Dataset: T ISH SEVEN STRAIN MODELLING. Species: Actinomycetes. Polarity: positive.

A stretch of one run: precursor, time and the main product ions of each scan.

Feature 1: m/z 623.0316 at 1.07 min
Masse 623.0317 Int. 90
Masse 558.0187 Int. 30
Masse 541.0096 Int. 12
Masse 540.0054 Int. 100
Masse 477.9891 Int. 39
Masse 475.9934 Int. 22
Masse 457.9843 Int. 5
Masse 455.9884 Int. 18
Masse 415.9698 Int. 14
Masse 413.9770 Int. 14
Masse 393.9705 Int. 20
Masse 373.9649 Int. 5
Masse 353.9562 Int. 5
Masse 351.9604 Int. 7
Masse 331.9529 Int. 12
Masse 289.9443 Int. 6
Masse 287.9476 Int. 5

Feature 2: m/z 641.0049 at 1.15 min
Masse 637.9745 Int. 15
Masse 631.0015 Int. 17
Masse 621.0366 Int. 19
Masse 604.0366 Int. 13
Masse 603.0175 Int. 26
Masse 602.0269 Int. 100
Masse 583.0238 Int. 14
Masse 582.0167 Int. 14
Masse 527.8518 Int. 20
Masse 501.0212 Int. 15
Masse 457.9826 Int. 16
Masse 457.9549 Int. 17
Masse 452.0673 Int. 14
Masse 323.2208 Int. 16
Masse 311.9470 Int. 18
Masse 311.1531 Int. 18
Masse 263.0842 Int. 27

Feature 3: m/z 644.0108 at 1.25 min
Masse 644.0085 Int. 100
Masse 622.0193 Int. 12
Masse 582.0073 Int. 8
Masse 522.8476 Int. 6
Masse 502.7604 Int. 5
Masse 493.0414 Int. 7
Masse 477.9656 Int. 6
Masse 468.0511 Int. 5
Masse 412.9043 Int. 5
Masse 406.9632 Int. 6
Masse 405.9375 Int. 5
Masse 397.0669 Int. 8
Masse 382.1974 Int. 6
Masse 372.0090 Int. 6
Masse 366.7763 Int. 5
Masse 359.9413 Int. 5
Masse 325.0815 Int. 8
Masse 321.1213 Int. 7
Masse 279.1710 Int. 5
Masse 276.0364 Int. 7
Masse 265.0586 Int. 6
Masse 241.9122 Int. 5
Masse 224.0866 Int. 8
Masse 195.0439 Int. 7

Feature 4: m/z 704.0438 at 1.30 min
Masse 701.9832 Int. 6
Masse 686.9736 Int. 7
Masse 645.9993 Int. 16
Masse 645.0201 Int. 13
Masse 644.0143 Int. 100
Masse 639.9590 Int. 6
Masse 622.0474 Int. 12
Masse 615.9604 Int. 7
Masse 602.0201 Int. 8
Masse 595.9622 Int. 6
Masse 582.0265 Int. 9
Masse 553.9673 Int. 6
Masse 549.0530 Int. 7
Masse 536.8235 Int. 6
Masse 531.0526 Int. 6
Masse 461.0961 Int. 6
Masse 455.9889 Int. 7
Masse 449.9422 Int. 10
Masse 429.9646 Int. 5
Masse 424.9229 Int. 8
Masse 417.9726 Int. 8
Masse 400.9492 Int. 7
Masse 384.8667 Int. 6
Masse 360.8600 Int. 6
Masse 352.0435 Int. 6
Masse 322.1127 Int. 7
Masse 249.1197 Int. 7
Masse 186.0578 Int. 9
Masse 133.1000 Int. 11

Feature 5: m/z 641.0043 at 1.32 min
Masse 623.2387 Int. 13
Masse 622.0705 Int. 11
Masse 603.0281 Int. 28
Masse 602.0272 Int. 100
Masse 582.0142 Int. 17
Masse 566.6746 Int. 21
Masse 558.0492 Int. 11
Masse 540.0109 Int. 20
Masse 535.9439 Int. 13
Masse 534.9338 Int. 11
Masse 519.9896 Int. 18
Masse 509.2515 Int. 15
Masse 436.1409 Int. 20
Masse 431.9492 Int. 13
Masse 405.1933 Int. 17
Masse 398.1183 Int. 16
Masse 379.0805 Int. 22
Masse 328.7878 Int. 12
Masse 318.9969 Int. 16
Masse 310.0803 Int. 13
Masse 304.0351 Int. 12
Masse 284.1114 Int. 13

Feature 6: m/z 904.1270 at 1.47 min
Masse 736.8986 Int. 5
Masse 706.0000 Int. 6
Masse 667.0336 Int. 5
Masse 654.8181 Int. 5
Masse 651.1091 Int. 7
Masse 645.0090 Int. 11
Masse 644.0139 Int. 100
Masse 622.0297 Int. 7
Masse 608.5927 Int. 5
Masse 605.3196 Int. 6
Masse 579.9369 Int. 4
Masse 541.1266 Int. 7
Masse 485.0497 Int. 7
Masse 451.9256 Int. 5
Masse 443.9848 Int. 5
Masse 366.0494 Int. 6
Masse 359.0359 Int. 11
Masse 355.0700 Int. 5
Masse 300.0641 Int. 6
Masse 299.0659 Int. 5
Masse 284.9015 Int. 7
Masse 284.1066 Int. 7
Masse 283.1067 Int. 49
Masse 264.1203 Int. 5
Masse 255.0029 Int. 5
Masse 244.8974 Int. 6
Masse 226.0450 Int. 5
Masse 225.1102 Int. 5
Masse 223.0709 Int. 7
Masse 215.0779 Int. 6
Masse 159.0764 Int. 8

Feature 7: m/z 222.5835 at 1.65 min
Masse 214.0723 Int. 5
Masse 212.0742 Int. 5
Masse 211.0440 Int. 11
Masse 210.0445 Int. 100
Masse 204.1538 Int. 8
Masse 198.0713 Int. 11
Masse 193.0354 Int. 5
Masse 192.0314 Int. 51
Masse 180.0763 Int. 7
Masse 176.0529 Int. 6
Masse 175.0266 Int. 5
Masse 174.0202 Int. 13
Masse 173.9926 Int. 4
Masse 159.0488 Int. 4
Masse 157.0605 Int. 5
Masse 155.0503 Int. 17
Masse 148.0150 Int. 4
Masse 136.0699 Int. 7
Masse 118.9592 Int. 7
Masse 118.0663 Int. 8
Masse 116.9854 Int. 6
Masse 109.0634 Int. 4

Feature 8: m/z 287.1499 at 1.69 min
Masse 287.1510 Int. 90
Masse 251.1347 Int. 6
Masse 242.1523 Int. 9
Masse 241.1427 Int. 10
Masse 196.0913 Int. 5
Masse 165.0768 Int. 27
Masse 150.0939 Int. 4
Masse 149.0801 Int. 9
Masse 139.0978 Int. 100
Masse 123.0784 Int. 18
Masse 122.0713 Int. 44

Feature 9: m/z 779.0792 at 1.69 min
Masse 774.0105 Int. 4
Masse 733.9867 Int. 4
Masse 720.0333 Int. 6
Masse 686.2480 Int. 4
Masse 645.0284 Int. 14
Masse 644.0093 Int. 100
Masse 622.0174 Int. 7
Masse 602.0312 Int. 15
Masse 584.7954 Int. 4
Masse 542.9318 Int. 4
Masse 531.0620 Int. 5
Masse 528.0883 Int. 4
Masse 513.4304 Int. 5
Masse 428.8930 Int. 5
Masse 399.0156 Int. 4
Masse 398.0286 Int. 7
Masse 212.0343 Int. 5
Masse 211.0500 Int. 4
Masse 210.0435 Int. 6
Masse 158.0580 Int. 59

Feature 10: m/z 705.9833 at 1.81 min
Masse 705.9860 Int. 21
Masse 667.9922 Int. 6
Masse 660.0103 Int. 6
Masse 645.0252 Int. 9
Masse 644.0089 Int. 100
Masse 643.8787 Int. 6
Masse 636.0090 Int. 8
Masse 622.0400 Int. 11
Masse 602.0211 Int. 26
Masse 582.0250 Int. 16
Masse 520.8697 Int. 5
Masse 513.9552 Int. 5
Masse 485.9097 Int. 7
Masse 474.9744 Int. 5
Masse 440.0005 Int. 6
Masse 439.8869 Int. 5
Masse 427.0952 Int. 5
Masse 410.8851 Int. 6
Masse 398.8937 Int. 6
Masse 381.0622 Int. 5
Masse 331.9951 Int. 5
Masse 273.1136 Int. 5
Masse 267.0957 Int. 8
Masse 233.0560 Int. 6
Masse 195.0146 Int. 6
Masse 158.0455 Int. 9

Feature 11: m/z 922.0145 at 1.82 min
Masse 922.0102 Int. 100
Masse 829.8513 Int. 9
Masse 705.6385 Int. 6
Masse 665.0090 Int. 7
Masse 644.0404 Int. 5
Masse 643.9996 Int. 12
Masse 639.9774 Int. 5
Masse 639.0500 Int. 6
Masse 597.8064 Int. 6
Masse 579.9241 Int. 8
Masse 562.8738 Int. 5
Masse 544.9895 Int. 5
Masse 521.9810 Int. 5
Masse 470.1407 Int. 6
Masse 410.8903 Int. 6
Masse 309.1436 Int. 6
Masse 304.0033 Int. 6
Masse 302.0739 Int. 9
Masse 300.1324 Int. 5
Masse 285.9383 Int. 6
Masse 222.0387 Int. 6
Masse 191.0332 Int. 6
Masse 173.0706 Int. 6

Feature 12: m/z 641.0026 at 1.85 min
Masse 603.0222 Int. 16
Masse 602.0251 Int. 100
Masse 540.0227 Int. 12
Masse 526.9133 Int. 11
Masse 523.0167 Int. 11
Masse 518.0038 Int. 19
Masse 487.8253 Int. 12
Masse 467.1220 Int. 15
Masse 441.1206 Int. 12
Masse 360.9523 Int. 10
Masse 356.0531 Int. 11
Masse 329.0545 Int. 14
Masse 173.0066 Int. 14

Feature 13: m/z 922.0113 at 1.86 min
Masse 922.0090 Int. 100
Masse 816.8260 Int. 8
Masse 796.9545 Int. 5
Masse 699.1713 Int. 6
Masse 686.3475 Int. 6
Masse 677.9888 Int. 9
Masse 664.9304 Int. 6
Masse 644.0099 Int. 15
Masse 622.0260 Int. 6
Masse 602.0145 Int. 10
Masse 578.3333 Int. 9
Masse 537.0174 Int. 7
Masse 432.9261 Int. 9
Masse 372.0901 Int. 5
Masse 362.9005 Int. 9
Masse 360.8998 Int. 10
Masse 354.8174 Int. 6
Masse 336.9588 Int. 6
Masse 318.0876 Int. 7
Masse 306.1567 Int. 7
Masse 305.1340 Int. 5
Masse 304.1244 Int. 6
Masse 302.9758 Int. 7
Masse 302.1355 Int. 6
Masse 299.1514 Int. 6
Masse 284.9387 Int. 7
Masse 140.1029 Int. 8
Masse 139.0537 Int. 8

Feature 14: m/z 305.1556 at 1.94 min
Masse 305.1555 Int. 100
Masse 301.0194 Int. 3
Masse 293.9098 Int. 3
Masse 286.1675 Int. 3
Masse 270.9286 Int. 3
Masse 269.1616 Int. 3
Masse 258.1172 Int. 2
Masse 233.1049 Int. 3
Masse 215.0264 Int. 3
Masse 201.0921 Int. 3
Masse 201.0406 Int. 4
Masse 198.1589 Int. 3
Masse 191.1175 Int. 7
Masse 179.0450 Int. 3
Masse 173.1067 Int. 4
Masse 172.8649 Int. 4
Masse 169.0303 Int. 4
Masse 164.9335 Int. 3
Masse 147.0569 Int. 4
Masse 147.0315 Int. 3
Masse 143.1175 Int. 5
Masse 138.0617 Int. 3
Masse 137.0466 Int. 4
Masse 115.0858 Int. 4

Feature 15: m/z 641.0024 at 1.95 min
Masse 638.0646 Int. 15
Masse 622.0350 Int. 22
Masse 603.0259 Int. 57
Masse 602.0309 Int. 100
Masse 582.0178 Int. 17
Masse 577.8001 Int. 15
Masse 466.9432 Int. 14
Masse 465.9837 Int. 12
Masse 458.8452 Int. 18
Masse 449.1472 Int. 19
Masse 406.8515 Int. 12
Masse 392.9813 Int. 18
Masse 392.0386 Int. 17
Masse 346.0837 Int. 23
Masse 309.9568 Int. 15
Masse 309.2010 Int. 19
Masse 203.0085 Int. 20

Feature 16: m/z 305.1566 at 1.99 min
Masse 305.1584 Int. 100
Masse 290.0903 Int. 2
Masse 286.1199 Int. 2
Masse 280.2078 Int. 2
Masse 262.2255 Int. 2
Masse 259.1092 Int. 3
Masse 257.1414 Int. 2
Masse 254.8755 Int. 2
Masse 253.0474 Int. 2
Masse 248.1282 Int. 4
Masse 244.1332 Int. 2
Masse 240.0401 Int. 2
Masse 239.8813 Int. 2
Masse 226.8867 Int. 2
Masse 224.1091 Int. 2
Masse 219.0163 Int. 2
Masse 215.1267 Int. 2
Masse 213.1365 Int. 2
Masse 209.0227 Int. 2
Masse 203.0578 Int. 2
Masse 199.0548 Int. 4
Masse 198.1593 Int. 15
Masse 197.1399 Int. 2
Masse 191.1151 Int. 7
Masse 190.9635 Int. 2
Masse 177.0515 Int. 4
Masse 177.0204 Int. 2
Masse 173.1087 Int. 4
Masse 172.0685 Int. 2
Masse 160.0591 Int. 2
Masse 147.0588 Int. 2
Masse 147.0459 Int. 2
Masse 145.0303 Int. 4
Masse 144.0786 Int. 3
Masse 115.1013 Int. 2
Masse 114.0898 Int. 7

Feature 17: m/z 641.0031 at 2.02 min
Masse 622.0408 Int. 33
Masse 621.9818 Int. 41
Masse 602.0239 Int. 100
Masse 582.0053 Int. 34
Masse 542.1239 Int. 26
Masse 540.0239 Int. 30
Masse 465.5481 Int. 43
Masse 458.2816 Int. 31
Masse 456.9954 Int. 31
Masse 456.0751 Int. 25
Masse 443.0641 Int. 28
Masse 433.0738 Int. 28
Masse 344.1452 Int. 26
Masse 287.0851 Int. 27
Masse 258.9211 Int. 37
Masse 252.0983 Int. 27
Masse 179.0079 Int. 25

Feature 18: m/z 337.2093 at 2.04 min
Masse 301.1489 Int. 6
Masse 295.0712 Int. 5
Masse 280.1278 Int. 9
Masse 272.1161 Int. 7
Masse 243.1174 Int. 9
Masse 231.1454 Int. 5
Masse 223.9905 Int. 13
Masse 223.0604 Int. 6
Masse 222.1208 Int. 7
Masse 207.0655 Int. 7
Masse 189.0981 Int. 6
Masse 188.0630 Int. 6
Masse 182.1072 Int. 7
Masse 181.0986 Int. 21
Masse 180.0981 Int. 100
Masse 153.0100 Int. 10

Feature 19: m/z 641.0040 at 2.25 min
Masse 638.9860 Int. 22
Masse 637.9953 Int. 10
Masse 602.0248 Int. 100
Masse 582.0081 Int. 15
Masse 527.9037 Int. 12
Masse 478.1411 Int. 10
Masse 459.3311 Int. 10
Masse 459.1456 Int. 16
Masse 457.0786 Int. 13
Masse 407.0469 Int. 11
Masse 337.9606 Int. 11
Masse 323.2173 Int. 11
Masse 311.0497 Int. 11
Masse 308.0948 Int. 14
Masse 307.0714 Int. 14
Masse 306.0980 Int. 13
Masse 305.1075 Int. 21
Masse 301.2016 Int. 15
Masse 294.9366 Int. 12
Masse 293.1026 Int. 11
Masse 275.9484 Int. 16
Masse 207.1075 Int. 13
Masse 186.1325 Int. 16
Masse 159.0502 Int. 10

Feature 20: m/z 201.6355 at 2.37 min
Masse 195.9872 Int. 11
Masse 191.0763 Int. 29
Masse 190.0739 Int. 100
Masse 188.0371 Int. 24
Masse 185.1091 Int. 25
Masse 185.0677 Int. 25
Masse 183.0640 Int. 14
Masse 177.0121 Int. 15
Masse 175.9911 Int. 14
Masse 174.0599 Int. 22
Masse 172.0609 Int. 40
Masse 168.9964 Int. 17
Masse 157.1795 Int. 17
Masse 156.1726 Int. 42
Masse 155.0583 Int. 13
Masse 154.0577 Int. 21
Masse 152.0217 Int. 27
Masse 134.0118 Int. 18
Masse 114.0947 Int. 23
Masse 113.1056 Int. 16
Masse 105.0698 Int. 25
Masse 98.9944 Int. 19

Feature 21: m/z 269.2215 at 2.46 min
Masse 252.0829 Int. 6
Masse 250.0628 Int. 5
Masse 248.1326 Int. 6
Masse 233.1105 Int. 7
Masse 231.0830 Int. 6
Masse 230.0830 Int. 5
Masse 224.0916 Int. 5
Masse 222.9538 Int. 6
Masse 217.0847 Int. 6
Masse 210.0378 Int. 9
Masse 205.1240 Int. 7
Masse 191.0248 Int. 8
Masse 183.1268 Int. 6
Masse 183.0547 Int. 5
Masse 181.0819 Int. 6
Masse 180.0990 Int. 6
Masse 178.0495 Int. 6
Masse 176.0712 Int. 7
Masse 174.0493 Int. 6
Masse 170.1340 Int. 15
Masse 169.1317 Int. 76
Masse 166.0553 Int. 6
Masse 154.1041 Int. 6
Masse 150.0978 Int. 6
Masse 142.1242 Int. 7
Masse 140.0350 Int. 7
Masse 139.0813 Int. 5
Masse 137.0686 Int. 9
Masse 136.9300 Int. 6
Masse 131.0486 Int. 8
Masse 126.0551 Int. 6
Masse 124.1132 Int. 9
Masse 123.1162 Int. 7
Masse 114.1038 Int. 7
Masse 109.0670 Int. 9
Masse 100.0753 Int. 100

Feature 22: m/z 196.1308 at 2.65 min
Masse 186.0515 Int. 5
Masse 180.0362 Int. 4
Masse 179.0327 Int. 21
Masse 178.0313 Int. 100
Masse 174.9738 Int. 8
Masse 166.0221 Int. 7
Masse 165.0207 Int. 21
Masse 164.1000 Int. 5
Masse 162.0823 Int. 4
Masse 160.0219 Int. 5
Masse 154.0718 Int. 6
Masse 149.1132 Int. 4
Masse 149.0697 Int. 4
Masse 141.0567 Int. 5
Masse 138.0632 Int. 4
Masse 135.0940 Int. 7
Masse 135.0416 Int. 9
Masse 133.0701 Int. 8
Masse 131.9538 Int. 4
Masse 131.0471 Int. 6
Masse 125.0026 Int. 6
Masse 123.0448 Int. 4
Masse 123.0156 Int. 4
Masse 107.0474 Int. 5
Masse 105.0704 Int. 12
Masse 103.0563 Int. 4
Masse 98.0571 Int. 4
Masse 97.0094 Int. 4

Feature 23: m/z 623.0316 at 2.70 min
Masse 623.0305 Int. 100
Masse 558.0175 Int. 29
Masse 541.0100 Int. 11
Masse 540.0060 Int. 97
Masse 478.9843 Int. 5
Masse 477.9896 Int. 37
Masse 475.9940 Int. 21
Masse 457.9833 Int. 6
Masse 455.9871 Int. 21
Masse 415.9721 Int. 13
Masse 413.9759 Int. 14
Masse 393.9703 Int. 23
Masse 353.9563 Int. 5
Masse 351.9602 Int. 6
Masse 331.9558 Int. 10
Masse 290.9265 Int. 5
Masse 289.9430 Int. 5
Masse 287.9482 Int. 4

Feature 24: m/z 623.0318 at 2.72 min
Masse 623.0324 Int. 92
Masse 559.0212 Int. 4
Masse 558.0169 Int. 30
Masse 541.0089 Int. 12
Masse 540.0058 Int. 100
Masse 478.9922 Int. 4
Masse 477.9893 Int. 37
Masse 475.9934 Int. 23
Masse 457.9839 Int. 6
Masse 455.9872 Int. 21
Masse 415.9731 Int. 16
Masse 413.9767 Int. 13
Masse 395.9667 Int. 4
Masse 393.9710 Int. 23
Masse 373.9638 Int. 4
Masse 351.9614 Int. 8
Masse 331.9537 Int. 11
Masse 329.9579 Int. 5
Masse 290.9282 Int. 4
Masse 289.9444 Int. 6

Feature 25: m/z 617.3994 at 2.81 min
Masse 617.3990 Int. 100
Masse 558.0160 Int. 2
Masse 540.0028 Int. 5
Masse 494.0000 Int. 1
Masse 477.9866 Int. 2
Masse 476.0009 Int. 1
Masse 455.9831 Int. 1
Masse 415.9821 Int. 1
Masse 413.9757 Int. 1
Masse 407.0765 Int. 1
Masse 393.9652 Int. 1
Masse 375.0437 Int. 1
Masse 351.9533 Int. 1
Masse 331.9461 Int. 1
Masse 291.9399 Int. 1
Masse 269.0530 Int. 1
Masse 250.0372 Int. 1
Masse 206.0615 Int. 1
Masse 158.0545 Int. 1

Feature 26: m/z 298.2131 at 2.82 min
Masse 287.2459 Int. 17
Masse 283.1096 Int. 100
Masse 282.1230 Int. 37
Masse 270.2232 Int. 12
Masse 268.0476 Int. 17
Masse 253.1173 Int. 7
Masse 250.0376 Int. 15
Masse 247.0797 Int. 12
Masse 239.0835 Int. 41
Masse 236.0990 Int. 7
Masse 224.0608 Int. 7
Masse 222.1583 Int. 8
Masse 214.1360 Int. 7
Masse 214.0184 Int. 8
Masse 213.0692 Int. 8
Masse 211.1418 Int. 18
Masse 211.0850 Int. 31
Masse 209.1291 Int. 7
Masse 205.1359 Int. 8
Masse 198.1557 Int. 8
Masse 185.0688 Int. 32
Masse 183.0593 Int. 10
Masse 182.1187 Int. 22
Masse 181.1340 Int. 11
Masse 176.0673 Int. 10
Masse 175.0857 Int. 15
Masse 170.0602 Int. 7
Masse 167.0816 Int. 19
Masse 160.0741 Int. 11
Masse 158.0585 Int. 26
Masse 157.0751 Int. 32
Masse 155.0797 Int. 18
Masse 154.1183 Int. 12
Masse 140.0557 Int. 7
Masse 139.0855 Int. 9
Masse 130.0652 Int. 22

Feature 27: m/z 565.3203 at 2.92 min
Masse 565.3209 Int. 100
Masse 562.0186 Int. 1
Masse 547.3173 Int. 1
Masse 506.2118 Int. 1
Masse 477.1552 Int. 1
Masse 438.2768 Int. 3
Masse 437.2748 Int. 11
Masse 389.7159 Int. 1
Masse 354.2153 Int. 1
Masse 351.1577 Int. 2
Masse 350.1740 Int. 2
Masse 349.1749 Int. 2
Masse 335.1386 Int. 1
Masse 329.1385 Int. 2
Masse 323.1017 Int. 1
Masse 313.1332 Int. 1
Masse 311.1545 Int. 1
Masse 310.1153 Int. 2
Masse 309.2238 Int. 1
Masse 309.1951 Int. 1
Masse 308.1826 Int. 3
Masse 284.1137 Int. 1
Masse 277.1463 Int. 1
Masse 277.0731 Int. 1
Masse 270.0841 Int. 1
Masse 265.1724 Int. 1
Masse 260.1451 Int. 1
Masse 255.1727 Int. 2
Masse 251.0606 Int. 5
Masse 246.0767 Int. 1
Masse 238.1339 Int. 1
Masse 201.1304 Int. 1
Masse 165.0080 Int. 1
Masse 158.0651 Int. 1
Masse 146.0590 Int. 2
Masse 136.9908 Int. 1

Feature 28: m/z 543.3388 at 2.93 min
Masse 543.3389 Int. 4
Masse 415.2937 Int. 5
Masse 398.2670 Int. 20
Masse 327.1908 Int. 5
Masse 251.0577 Int. 6
Masse 201.1311 Int. 11
Masse 200.1275 Int. 100
Masse 182.1178 Int. 24
Masse 181.1341 Int. 13

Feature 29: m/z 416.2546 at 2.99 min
Masse 416.2526 Int. 100
Masse 408.2557 Int. 5
Masse 407.7477 Int. 4
Masse 407.2461 Int. 4
Masse 400.7587 Int. 3
Masse 385.2287 Int. 3
Masse 380.2457 Int. 3
Masse 370.6688 Int. 3
Masse 337.1568 Int. 3
Masse 330.1841 Int. 4
Masse 326.1819 Int. 3
Masse 317.0597 Int. 5
Masse 311.1307 Int. 3
Masse 300.1834 Int. 4
Masse 298.0571 Int. 3
Masse 277.1355 Int. 3
Masse 256.1106 Int. 4
Masse 251.0528 Int. 7
Masse 239.0794 Int. 8
Masse 237.1602 Int. 6
Masse 234.0652 Int. 4
Masse 217.0895 Int. 3
Masse 207.0613 Int. 4
Masse 203.1178 Int. 3
Masse 201.0615 Int. 4
Masse 198.0997 Int. 3
Masse 182.1181 Int. 4
Masse 178.0838 Int. 3
Masse 175.1176 Int. 3
Masse 175.0881 Int. 4
Masse 171.1167 Int. 3
Masse 164.1041 Int. 4
Masse 156.1401 Int. 5
Masse 144.0498 Int. 4
Masse 138.1249 Int. 4
Masse 111.0852 Int. 3

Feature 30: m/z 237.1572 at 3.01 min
Masse 237.1571 Int. 100
Masse 235.1496 Int. 8
Masse 222.0452 Int. 6
Masse 217.1008 Int. 6
Masse 209.0782 Int. 6
Masse 200.0851 Int. 11
Masse 199.1646 Int. 5
Masse 199.0852 Int. 8
Masse 194.1353 Int. 9
Masse 194.1150 Int. 8
Masse 192.0580 Int. 6
Masse 191.0783 Int. 6
Masse 190.0830 Int. 9
Masse 189.1429 Int. 6
Masse 185.0447 Int. 5
Masse 180.1056 Int. 5
Masse 178.0833 Int. 6
Masse 174.0957 Int. 17
Masse 171.0563 Int. 6
Masse 167.0668 Int. 5
Masse 162.0895 Int. 7
Masse 158.0821 Int. 6
Masse 157.0735 Int. 7
Masse 155.0651 Int. 5
Masse 153.0661 Int. 7
Masse 152.0786 Int. 7
Masse 143.0885 Int. 8
Masse 137.0665 Int. 7
Masse 133.0750 Int. 7
Masse 132.0697 Int. 7
Masse 130.0646 Int. 15
Masse 122.0648 Int. 6
Masse 118.0670 Int. 8
Masse 115.0188 Int. 6
Masse 109.0963 Int. 6
Masse 103.0539 Int. 7
